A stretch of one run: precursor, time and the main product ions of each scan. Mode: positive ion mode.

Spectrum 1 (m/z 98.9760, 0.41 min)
```text
81.020,9
98.977,100
```

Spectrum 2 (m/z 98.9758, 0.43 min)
```text
96.049,6
98.977,100
```

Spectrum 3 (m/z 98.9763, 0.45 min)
```text
90.526,9
98.976,100
```

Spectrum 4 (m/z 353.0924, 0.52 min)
```text
85.028,8
110.976,7
132.105,13
191.039,12
219.017,11
231.018,8
244.025,7
254.059,10
263.060,31
272.068,10
282.039,7
313.022,7
321.048,9
353.093,100
```

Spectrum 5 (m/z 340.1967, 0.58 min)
```text
86.096,47
107.052,5
130.087,7
132.102,100
133.104,8
161.092,7
253.048,8
271.063,6
297.039,7
311.026,5
311.070,5
315.050,36
316.051,7
333.059,23
```

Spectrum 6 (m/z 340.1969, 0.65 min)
```text
86.095,19
132.103,100
133.103,20
140.002,13
169.130,5
225.078,5
229.046,5
253.051,9
293.052,6
311.079,6
315.048,30
333.059,26
336.974,5
338.155,5
```

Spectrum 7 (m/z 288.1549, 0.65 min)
```text
113.062,19
118.087,23
130.054,15
148.063,26
168.100,17
171.115,39
172.067,17
187.112,24
199.108,22
211.117,16
217.117,19
259.130,21
264.152,16
288.158,100
```

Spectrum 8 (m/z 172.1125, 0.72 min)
```text
84.047,14
84.961,100
112.085,17
116.074,13
122.088,12
125.987,27
128.045,15
140.085,15
143.997,79
147.112,34
150.971,13
152.086,13
162.014,29
163.072,13
```

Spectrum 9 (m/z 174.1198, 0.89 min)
```text
84.043,12
84.079,29
86.096,21
87.051,12
100.993,11
110.075,10
132.959,13
147.115,34
148.076,10
148.116,9
149.956,11
150.008,10
165.115,19
174.123,100
```

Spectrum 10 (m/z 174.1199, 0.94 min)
```text
87.101,9
115.026,12
126.092,9
129.099,18
129.994,8
130.085,21
142.967,8
143.099,9
143.926,13
147.114,41
149.967,9
157.979,8
165.111,33
174.122,100
```

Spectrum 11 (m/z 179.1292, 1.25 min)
```text
74.952,19
84.078,33
86.096,36
110.038,17
118.914,16
120.065,21
129.102,21
147.112,16
156.001,16
156.028,15
157.124,20
158.064,19
161.095,21
179.130,100
```

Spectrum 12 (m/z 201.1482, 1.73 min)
```text
86.096,100
87.098,6
116.071,3
156.112,5
158.095,3
175.119,31
199.180,4
201.147,45
```

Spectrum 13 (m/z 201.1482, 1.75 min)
```text
86.096,100
87.098,4
116.071,4
158.091,4
175.120,30
176.125,4
201.148,47
```

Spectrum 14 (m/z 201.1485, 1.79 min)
```text
84.082,5
86.096,100
87.099,9
97.076,4
147.114,4
156.111,6
157.116,3
158.094,12
175.120,50
176.973,4
177.119,6
185.102,4
199.177,3
201.147,45
```

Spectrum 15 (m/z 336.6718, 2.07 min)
```text
84.047,8
86.096,40
119.048,7
120.078,7
124.087,15
129.101,8
136.076,100
137.079,10
170.092,31
175.114,6
255.141,36
281.122,7
299.131,10
336.669,29
```

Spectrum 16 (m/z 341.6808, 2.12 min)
```text
86.096,98
110.071,23
116.069,4
171.112,6
207.088,6
221.101,4
246.146,4
252.108,4
267.112,5
306.121,7
318.677,7
319.177,5
324.134,14
341.680,100
```

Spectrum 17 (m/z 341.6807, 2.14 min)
```text
86.097,99
87.100,5
110.072,35
132.099,5
171.114,8
207.088,5
252.109,8
267.109,8
306.119,9
318.678,9
319.177,7
324.130,20
333.166,5
341.680,100
```

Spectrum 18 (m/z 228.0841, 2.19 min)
```text
86.097,8
106.065,30
110.068,6
116.068,6
118.063,9
130.067,6
132.079,5
143.120,13
146.060,6
148.080,5
159.093,6
160.042,100
161.047,15
191.081,8
```

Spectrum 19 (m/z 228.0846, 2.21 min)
```text
91.055,6
106.066,84
110.071,7
114.039,27
115.020,9
118.068,6
145.932,6
146.058,13
160.043,100
161.048,13
170.061,7
182.063,7
191.079,14
213.124,7
```

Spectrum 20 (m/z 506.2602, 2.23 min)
```text
136.074,28
181.099,9
215.140,10
228.133,17
229.119,20
230.129,5
233.130,29
246.147,18
261.123,11
292.130,6
389.176,9
390.193,5
504.236,6
506.261,100
```

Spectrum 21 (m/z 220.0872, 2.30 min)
```text
87.026,36
106.064,80
115.019,36
157.077,17
160.043,100
161.043,11
175.086,11
177.103,65
192.113,10
197.086,14
203.093,15
205.098,27
209.093,23
220.087,14
```

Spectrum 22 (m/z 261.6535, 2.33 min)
```text
86.096,100
110.072,26
116.073,49
120.080,73
129.103,36
130.069,18
130.086,32
147.113,53
175.091,34
206.130,18
235.107,29
243.081,24
255.146,18
260.061,34
```

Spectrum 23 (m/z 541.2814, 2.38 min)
```text
136.076,17
147.114,14
157.061,8
187.145,73
188.146,9
215.140,46
216.140,9
258.145,7
275.172,11
314.179,6
532.275,13
538.275,7
539.278,6
541.283,100
```

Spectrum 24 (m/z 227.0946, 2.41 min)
```text
84.045,30
87.026,41
106.066,58
115.020,41
119.050,23
130.054,21
157.076,23
164.052,25
175.089,34
181.951,21
188.103,24
190.082,20
204.093,64
227.093,100
```

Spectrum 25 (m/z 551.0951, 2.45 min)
```text
106.063,20
136.077,15
160.044,32
191.083,18
213.124,14
259.073,17
312.097,58
313.102,14
333.088,34
471.131,100
472.147,19
473.142,16
548.292,12
549.307,15
```

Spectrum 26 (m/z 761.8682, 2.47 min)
```text
126.057,13
167.034,16
186.077,25
204.087,52
274.091,100
292.101,49
366.142,11
495.181,15
535.292,43
535.790,14
537.302,10
657.228,16
680.845,12
753.411,13
```

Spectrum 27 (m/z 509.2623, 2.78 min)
```text
86.097,58
120.081,94
136.076,100
193.098,26
213.122,27
229.154,28
233.150,38
249.123,30
277.118,46
390.199,23
506.266,46
506.771,21
507.282,28
509.264,69
```

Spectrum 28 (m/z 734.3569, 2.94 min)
```text
120.081,10
159.092,23
160.043,33
215.143,8
233.100,10
233.128,9
273.119,8
350.119,16
387.189,8
388.159,12
493.229,23
494.241,9
716.339,11
734.357,100
```

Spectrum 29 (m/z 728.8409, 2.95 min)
```text
130.066,15
136.076,20
144.100,14
159.092,60
160.044,44
233.130,20
257.093,14
261.119,16
285.084,30
302.109,22
350.118,26
376.181,23
641.327,29
728.843,100
```

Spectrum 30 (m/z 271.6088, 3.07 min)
```text
106.066,45
110.075,26
114.037,27
120.079,48
157.077,21
160.042,100
178.135,26
185.072,24
226.158,35
244.271,21
250.118,24
251.118,20
265.126,33
269.928,23
```

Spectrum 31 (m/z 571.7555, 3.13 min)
```text
120.079,15
136.076,11
159.093,17
160.046,8
170.061,11
197.133,10
224.117,9
234.103,8
252.107,8
295.170,8
393.167,8
563.258,8
569.260,8
571.757,100
```

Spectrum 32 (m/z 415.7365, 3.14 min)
```text
84.044,30
86.099,100
118.089,77
120.081,60
129.102,39
159.078,43
185.164,78
187.110,43
205.119,96
213.159,56
229.120,52
384.223,32
406.731,51
407.222,91
```

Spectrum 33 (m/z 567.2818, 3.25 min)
```text
86.097,17
129.104,20
136.076,31
159.091,19
215.143,16
235.124,15
236.125,16
265.117,18
350.135,18
557.266,20
564.263,21
564.291,20
565.257,21
567.282,100
```

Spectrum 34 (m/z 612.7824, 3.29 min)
```text
86.095,41
104.052,74
132.103,53
136.077,60
223.108,100
224.109,42
229.156,89
251.102,55
263.143,37
270.110,88
383.194,55
397.244,42
487.736,33
612.783,42
```

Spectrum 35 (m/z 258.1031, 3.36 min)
```text
87.029,16
106.066,40
114.038,25
115.023,34
120.080,100
157.076,18
160.043,86
209.094,20
210.095,22
218.103,18
235.102,23
241.116,21
253.136,44
254.135,16
```

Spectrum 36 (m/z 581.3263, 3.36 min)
```text
86.097,65
120.080,37
136.077,26
159.092,39
173.128,29
185.167,60
201.109,30
213.159,45
231.097,34
312.233,31
572.322,31
578.319,100
579.313,39
581.334,72
```

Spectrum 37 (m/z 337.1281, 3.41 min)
```text
86.097,18
87.026,15
106.066,23
114.036,13
120.080,15
130.065,10
150.062,10
157.075,11
160.042,100
174.058,24
201.066,21
307.113,13
324.137,42
333.092,24
```

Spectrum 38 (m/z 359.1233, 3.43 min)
```text
87.027,8
106.065,29
114.037,13
160.043,100
161.045,8
162.040,7
174.059,11
191.085,10
201.067,9
307.113,7
324.137,31
325.139,7
333.091,23
337.127,10
```

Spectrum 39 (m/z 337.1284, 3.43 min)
```text
106.066,30
114.038,16
115.019,8
116.073,8
128.053,8
160.044,100
174.058,15
201.065,10
279.114,7
307.109,13
324.135,24
329.116,15
333.091,23
337.126,8
```

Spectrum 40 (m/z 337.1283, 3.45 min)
```text
87.026,9
106.065,25
114.038,20
115.023,8
128.053,11
160.044,100
173.071,9
174.058,22
175.089,11
191.086,10
307.109,12
324.136,38
333.094,20
337.130,25
```

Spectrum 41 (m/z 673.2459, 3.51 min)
```text
160.046,24
174.061,34
175.120,21
191.083,40
201.064,26
229.155,21
307.112,38
324.137,69
325.139,34
333.092,42
514.205,25
514.231,18
524.195,28
673.244,100
```

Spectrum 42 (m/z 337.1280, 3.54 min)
```text
87.027,10
106.065,31
114.038,12
115.022,11
128.053,8
160.043,100
161.047,8
174.058,19
175.088,10
191.084,9
201.067,10
324.135,24
333.089,21
337.128,14
```

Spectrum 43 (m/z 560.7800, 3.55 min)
```text
129.100,31
132.104,59
133.101,29
136.076,49
160.046,32
185.092,37
223.108,100
231.170,28
251.102,48
380.148,82
398.167,30
493.230,67
495.228,43
560.785,77
```

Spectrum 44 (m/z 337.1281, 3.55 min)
```text
87.026,11
106.065,29
114.037,14
115.022,9
128.053,8
160.043,100
174.059,11
191.085,10
201.067,8
307.110,7
324.138,36
329.115,7
333.090,19
337.129,18
```

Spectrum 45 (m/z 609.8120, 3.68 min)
```text
86.098,28
110.072,28
120.082,21
169.135,17
187.107,17
187.146,64
188.150,17
201.120,20
215.140,37
217.140,24
257.136,18
503.220,21
608.299,16
609.813,100
```

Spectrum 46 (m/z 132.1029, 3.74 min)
```text
86.096,100
115.969,9
122.019,16
132.104,77
```

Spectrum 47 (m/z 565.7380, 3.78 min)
```text
86.097,38
120.082,41
130.067,21
132.103,28
136.076,50
159.093,100
160.044,52
183.149,21
187.091,22
201.129,28
229.152,24
250.122,21
562.280,22
565.743,40
```

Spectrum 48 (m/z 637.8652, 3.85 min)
```text
120.080,50
136.077,35
199.181,25
200.150,27
201.126,24
227.179,38
284.155,27
299.140,37
315.131,23
425.312,24
635.828,33
635.863,31
636.299,26
637.864,100
```

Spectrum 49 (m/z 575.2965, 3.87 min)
```text
86.097,44
120.081,71
159.092,30
195.123,15
205.102,20
209.095,15
233.167,30
261.157,39
284.127,14
286.150,15
417.258,15
489.258,17
573.272,21
575.298,100
```

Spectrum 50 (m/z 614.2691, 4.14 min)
```text
86.098,32
148.005,51
193.052,23
227.145,21
303.220,23
337.250,32
462.265,81
463.268,64
478.259,22
484.251,35
502.257,48
516.312,24
520.274,100
536.266,46
```

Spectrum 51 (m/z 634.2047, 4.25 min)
```text
86.097,5
161.089,4
259.079,4
462.273,7
500.211,4
518.221,9
534.218,10
536.234,100
537.238,21
538.231,11
552.212,5
554.240,13
572.249,4
631.992,4
```

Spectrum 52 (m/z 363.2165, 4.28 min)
```text
120.078,11
121.063,14
123.080,16
129.103,12
175.108,9
187.110,11
194.126,10
213.130,11
309.184,14
327.195,14
344.189,10
345.172,11
345.206,14
363.217,100
```

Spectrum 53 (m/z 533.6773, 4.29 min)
```text
106.064,21
120.080,26
126.021,20
160.044,100
174.060,23
186.078,19
189.068,17
201.067,17
204.089,31
324.135,24
333.090,24
408.273,17
432.167,18
512.188,20
```

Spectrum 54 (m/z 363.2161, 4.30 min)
```text
120.076,5
129.101,6
151.077,6
161.134,7
165.093,5
173.096,10
175.106,8
197.095,5
241.163,5
281.190,7
310.184,5
327.194,10
345.205,8
363.212,100
```

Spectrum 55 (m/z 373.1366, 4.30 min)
```text
86.095,14
106.065,35
114.037,10
157.099,9
160.044,100
162.036,11
201.065,15
211.133,9
259.071,9
305.092,10
333.092,18
335.199,9
350.118,9
371.186,12
```

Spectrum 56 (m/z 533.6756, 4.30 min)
```text
86.096,14
106.065,13
160.043,100
161.043,14
191.084,17
201.066,18
204.090,10
259.070,13
307.114,9
324.136,20
333.092,33
432.167,13
511.695,20
512.183,12
```

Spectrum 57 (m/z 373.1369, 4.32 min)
```text
87.027,20
106.067,58
120.083,21
130.086,22
132.106,23
155.076,20
160.044,100
162.037,18
237.120,20
260.079,18
261.145,20
321.154,21
333.090,77
371.182,21
```

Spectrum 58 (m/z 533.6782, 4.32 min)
```text
86.097,14
106.065,18
138.057,15
160.042,100
175.084,13
201.066,13
204.088,17
213.066,17
259.076,25
324.141,27
333.095,29
408.284,18
511.683,20
513.272,15
```

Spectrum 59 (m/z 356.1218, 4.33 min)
```text
87.025,5
106.065,29
114.037,35
157.074,6
160.044,100
162.037,6
171.063,6
191.085,7
201.068,5
218.035,5
233.113,6
307.111,8
324.135,11
333.093,21
```

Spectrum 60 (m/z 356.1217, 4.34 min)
```text
106.063,18
114.037,12
133.035,5
146.061,7
160.042,100
161.046,10
165.078,5
217.049,7
259.071,5
289.103,5
324.143,7
333.089,7
339.241,5
354.190,5
```

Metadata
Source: Mus musculus
MS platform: maXis
Sample: antibiotics: ampicillin, vancomycin, neomycin, metronidazole; treatment: high-fat diet; extract: ethanol-water (9:1); material: feces; strain: C57Bl/6; health: NASH, obesity, HCC,CD8KO, ABX; genotype: Cd8a knockout; time: 11 months; method: reverse phase C18, ESI positive, maXis Impact HD
Data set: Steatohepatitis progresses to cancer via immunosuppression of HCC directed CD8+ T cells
